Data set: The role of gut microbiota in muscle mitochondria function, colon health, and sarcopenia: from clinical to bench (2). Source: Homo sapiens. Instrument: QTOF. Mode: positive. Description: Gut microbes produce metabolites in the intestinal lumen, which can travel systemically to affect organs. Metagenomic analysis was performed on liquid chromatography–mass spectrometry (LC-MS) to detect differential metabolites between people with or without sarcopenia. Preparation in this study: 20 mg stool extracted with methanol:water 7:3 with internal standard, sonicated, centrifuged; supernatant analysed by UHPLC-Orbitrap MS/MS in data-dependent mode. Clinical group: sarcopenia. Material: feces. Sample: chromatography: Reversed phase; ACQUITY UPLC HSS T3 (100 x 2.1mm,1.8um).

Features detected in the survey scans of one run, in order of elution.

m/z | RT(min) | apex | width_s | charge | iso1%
118.1 | 1.73 | 3.8e2 | 3 | - | -
249.1 | 1.73 | 3.7e2 | 8 | - | -
312.2 | 1.73 | 3.7e2 | 2 | - | -
88.0 | 1.73 | 3.1e2 | 7 | - | -
299.2 | 1.74 | 2.3e3 | 7 | - | -
184.1 | 1.74 | 2.1e3 | 2 | - | -
266.1 | 1.74 | 8.1e2 | 4 | - | -
203.1 | 1.74 | 4.7e2 | 3 | - | -
97.0 | 1.74 | 4.3e2 | 4 | - | -
97.0 | 1.74 | 4.3e2 | 32 | - | -
127.0 | 1.74 | 3.7e2 | 13 | - | -
219.1 | 1.74 | 3.5e2 | 4 | - | -
331.2 | 1.74 | 3.4e2 | 2 | - | -
353.2 | 1.74 | 2.9e2 | 4 | - | -
279.2 | 1.74 | 2.8e2 | 4 | - | -
162.1 | 1.74 | 2.0e3 | 4 | - | -
203.1 | 1.74 | 1.6e3 | 3 | - | -
101.1 | 1.74 | 1.6e3 | 3 | - | -
232.0 | 1.74 | 1.5e3 | 59 | 1 | 25
119.1 | 1.74 | 1.1e3 | 3 | - | -
213.1 | 1.74 | 5.3e2 | 5 | - | -
341.2 | 1.74 | 5.0e2 | 2 | - | -
189.1 | 1.74 | 4.4e2 | 5 | - | -
473.2 | 1.74 | 3.9e2 | 4 | - | -
287.2 | 1.74 | 3.8e2 | 3 | - | -
217.0 | 1.74 | 3.4e2 | 3 | - | -
235.1 | 1.74 | 3.4e2 | 5 | - | -
194.1 | 1.75 | 1.2e3 | 5 | - | -
267.2 | 1.75 | 9.7e2 | 4 | - | -
258.1 | 1.75 | 5.7e2 | 5 | - | -
174.1 | 1.75 | 5.7e2 | 8 | - | -
275.1 | 1.75 | 5.0e2 | 6 | - | -
311.1 | 1.75 | 4.6e2 | 6 | - | -
112.0 | 1.76 | 4.5e2 | 39 | - | -
311.2 | 1.76 | 4.0e2 | 7 | - | -
217.2 | 1.77 | 1.8e3 | 4 | - | -
168.1 | 1.77 | 1.1e3 | 5 | - | -
210.1 | 1.77 | 1.1e3 | 5 | - | -
141.0 | 1.77 | 6.1e2 | 7 | - | -
272.9 | 1.77 | 2.9e2 | 6 | - | -
130.1 | 1.77 | 2.6e2 | 2 | - | -
277.2 | 1.78 | 5.0e2 | 5 | - | -
362.2 | 1.78 | 4.5e2 | 5 | - | -
195.1 | 1.79 | 1.9e3 | 4 | - | -
209.1 | 1.79 | 5.9e2 | 7 | - | -
260.1 | 1.79 | 4.1e2 | 14 | - | -
271.1 | 1.79 | 3.0e2 | 3 | - | -
69.1 | 1.80 | 8.5e2 | 4 | - | -
238.1 | 1.80 | 7.5e2 | 7 | - | -
228.1 | 1.80 | 7.4e2 | 9 | - | -
243.2 | 1.80 | 3.6e2 | 4 | - | -
107.0 | 1.81 | 2.0e3 | 4 | - | -
210.1 | 1.81 | 1.4e3 | 2 | - | -
79.1 | 1.81 | 1.2e3 | 4 | - | -
149.1 | 1.81 | 1.2e3 | 4 | - | -
204.0 | 1.81 | 1.0e3 | 4 | - | -
339.0 | 1.81 | 9.0e2 | 3 | - | -
188.1 | 1.81 | 3.4e2 | 5 | - | -
280.0 | 1.81 | 3.2e2 | 2 | - | -
91.1 | 1.82 | 9.1e2 | 5 | - | -
93.1 | 1.82 | 8.7e2 | 4 | - | -
469.3 | 1.82 | 7.8e2 | 5 | - | -
249.1 | 1.82 | 3.5e2 | 6 | - | -
462.2 | 1.83 | 9.7e2 | 3 | - | -
253.2 | 1.83 | 6.7e2 | 5 | - | -
199.1 | 1.83 | 5.1e2 | 4 | - | -
191.0 | 1.83 | 4.4e2 | 40 | - | -
371.2 | 1.83 | 3.5e2 | 3 | - | -
260.2 | 1.84 | 5.7e2 | 8 | - | -
275.2 | 1.84 | 5.3e2 | 5 | - | -
203.1 | 1.84 | 4.4e2 | 6 | - | -
302.1 | 1.84 | 3.6e2 | 3 | - | -
300.2 | 1.84 | 3.1e2 | 9 | - | -
254.1 | 1.84 | 2.5e2 | 7 | - | -
170.1 | 1.84 | 2.3e3 | 4 | - | -
197.1 | 1.84 | 1.4e3 | 4 | - | -
335.1 | 1.84 | 1.2e3 | 5 | - | -
259.1 | 1.84 | 4.3e2 | 5 | - | -
395.1 | 1.84 | 3.6e2 | 2 | - | -
295.1 | 1.84 | 2.3e2 | 3 | - | -
314.2 | 1.85 | 2.1e3 | 4 | 1 | 20
204.2 | 1.85 | 1.9e3 | 3 | - | -
81.0 | 1.85 | 5.3e2 | 10 | - | -
80.0 | 1.85 | 3.1e2 | 8 | - | -
160.1 | 1.86 | 1.9e3 | 3 | - | -
143.1 | 1.86 | 1.4e3 | 3 | - | -
213.1 | 1.86 | 8.8e2 | 2 | - | -
261.1 | 1.86 | 4.1e2 | 7 | - | -
258.2 | 1.86 | 4.0e2 | 2 | - | -
190.0 | 1.86 | 3.9e2 | 10 | - | -
94.0 | 1.86 | 3.4e2 | 32 | - | -
191.1 | 1.87 | 1.2e3 | 3 | - | -
100.0 | 1.87 | 9.6e2 | 67 | - | -
141.0 | 1.87 | 6.6e2 | 3 | - | -
233.1 | 1.87 | 6.1e2 | 5 | - | -
148.1 | 1.87 | 5.3e2 | 4 | - | -
189.1 | 1.87 | 5.3e2 | 6 | - | -
101.1 | 1.87 | 5.2e2 | 5 | - | -
130.1 | 1.87 | 3.8e2 | 4 | - | -
357.2 | 1.87 | 3.0e2 | 2 | - | -
285.2 | 1.87 | 2.9e2 | 3 | - | -
232.2 | 1.87 | 2.6e2 | 6 | - | -
164.1 | 1.88 | 9.3e2 | 5 | - | -
282.2 | 1.88 | 9.0e2 | 5 | - | -
268.1 | 1.88 | 5.6e2 | 8 | - | -
221.1 | 1.88 | 5.3e2 | 5 | - | -
181.1 | 1.88 | 4.8e2 | 5 | - | -
185.1 | 1.88 | 4.5e2 | 13 | - | -
323.2 | 1.88 | 3.6e2 | 18 | - | -
278.2 | 1.88 | 3.6e2 | 4 | - | -
151.1 | 1.89 | 6.6e2 | 3 | - | -
201.1 | 1.89 | 4.6e2 | 4 | - | -
293.1 | 1.89 | 2.9e2 | 8 | - | -
205.1 | 1.89 | 1.7e3 | 7 | - | -
203.1 | 1.89 | 6.7e2 | 4 | - | -
133.1 | 1.89 | 6.2e2 | 2 | - | -
139.1 | 1.89 | 4.7e2 | 9 | - | -
265.1 | 1.89 | 4.3e2 | 4 | - | -
272.2 | 1.89 | 4.1e2 | 7 | - | -
154.0 | 1.90 | 2.2e3 | 5 | - | -
231.1 | 1.90 | 2.0e3 | 5 | - | -
243.1 | 1.90 | 8.6e2 | 4 | - | -
191.1 | 1.90 | 8.6e2 | 4 | - | -
125.0 | 1.90 | 4.3e2 | 4 | - | -
344.2 | 1.90 | 3.6e2 | 7 | - | -
110.1 | 1.90 | 3.4e2 | 21 | - | -
199.1 | 1.91 | 1.1e3 | 5 | - | -
238.1 | 1.91 | 9.2e2 | 6 | - | -
265.1 | 1.91 | 4.1e2 | 7 | - | -
258.2 | 1.91 | 3.8e2 | 2 | - | -
409.2 | 1.91 | 3.7e2 | 3 | - | -
249.1 | 1.91 | 3.6e2 | 11 | - | -
216.1 | 1.91 | 2.9e2 | 2 | - | -
187.1 | 1.92 | 1.2e3 | 41 | - | -
227.1 | 1.92 | 5.8e2 | 8 | - | -
195.1 | 1.92 | 3.4e2 | 3 | - | -
81.1 | 1.92 | 3.3e2 | 8 | - | -
145.2 | 1.92 | 3.1e2 | 6 | - | -
338.1 | 1.92 | 2.8e2 | 5 | - | -
97.0 | 1.93 | 6.7e2 | 2 | - | -
141.0 | 1.93 | 6.7e2 | 10 | - | -
185.1 | 1.93 | 5.5e2 | 6 | - | -
155.1 | 1.93 | 3.8e2 | 9 | - | -
145.1 | 1.93 | 3.7e2 | 8 | - | -
207.1 | 1.93 | 3.0e2 | 3 | - | -
193.0 | 1.93 | 2.4e2 | 5 | - | -
243.1 | 1.93 | 1.3e3 | 4 | - | -
249.1 | 1.93 | 6.9e2 | 6 | - | -
203.1 | 1.93 | 6.3e2 | 6 | - | -
389.2 | 1.93 | 5.6e2 | 3 | - | -
111.0 | 1.93 | 4.5e2 | 7 | - | -
128.1 | 1.93 | 3.6e2 | 3 | - | -
337.1 | 1.93 | 3.5e2 | 2 | - | -
240.1 | 1.93 | 3.4e2 | 8 | - | -
61.5 | 1.93 | 2.7e2 | 5 | - | -
244.2 | 1.94 | 1.7e3 | 3 | - | -
86.1 | 1.94 | 1.6e3 | 3 | - | -
255.1 | 1.94 | 1.0e3 | 6 | - | -
113.1 | 1.94 | 6.0e2 | 3 | - | -
187.2 | 1.94 | 4.3e2 | 2 | - | -
242.2 | 1.94 | 3.5e2 | 8 | - | -
252.1 | 1.94 | 3.0e2 | 6 | - | -
114.1 | 1.95 | 7.9e2 | 6 | - | -
130.1 | 1.95 | 7.8e2 | 3 | - | -
200.0 | 1.95 | 7.0e2 | 5 | - | -
241.2 | 1.95 | 6.9e2 | 2 | - | -
180.1 | 1.95 | 6.8e2 | 3 | - | -
198.1 | 1.95 | 6.1e2 | 4 | - | -
289.1 | 1.95 | 5.7e2 | 4 | - | -
264.1 | 1.95 | 4.8e2 | 9 | - | -
271.2 | 1.95 | 3.9e2 | 7 | - | -
198.0 | 1.96 | 1.7e3 | 3 | - | -
239.1 | 1.96 | 9.6e2 | 4 | - | -
248.1 | 1.96 | 5.5e2 | 6 | - | -
273.0 | 1.96 | 5.4e2 | 4 | - | -
113.0 | 1.96 | 5.1e2 | 6 | - | -
226.1 | 1.96 | 4.9e2 | 7 | - | -
188.0 | 1.96 | 4.6e2 | 3 | - | -
69.5 | 1.96 | 4.1e2 | 5 | - | -
263.1 | 1.96 | 3.9e2 | 7 | - | -
253.1 | 1.96 | 3.9e2 | 11 | - | -
391.2 | 1.96 | 3.4e2 | 4 | - | -
302.2 | 1.96 | 2.8e2 | 3 | - | -
280.1 | 1.97 | 1.0e3 | 6 | - | -
143.0 | 1.97 | 9.4e2 | 15 | - | -
175.0 | 1.97 | 7.4e2 | 65 | - | -
219.1 | 1.97 | 7.2e2 | 11 | - | -
82.1 | 1.97 | 5.4e2 | 7 | - | -
237.1 | 1.97 | 5.3e2 | 7 | - | -
291.1 | 1.97 | 3.4e2 | 6 | - | -
297.1 | 1.97 | 3.4e2 | 18 | - | -
255.1 | 1.98 | 9.3e2 | 6 | - | -
165.1 | 1.98 | 5.6e2 | 23 | - | -
311.2 | 1.98 | 5.3e2 | 3 | - | -
331.2 | 1.98 | 3.3e2 | 6 | - | -
332.1 | 1.98 | 1.1e3 | 4 | - | -
244.2 | 1.98 | 8.9e2 | 7 | - | -
213.1 | 1.98 | 8.2e2 | 5 | - | -
287.2 | 1.98 | 7.6e2 | 10 | - | -
390.7 | 1.98 | 6.4e2 | 6 | - | -
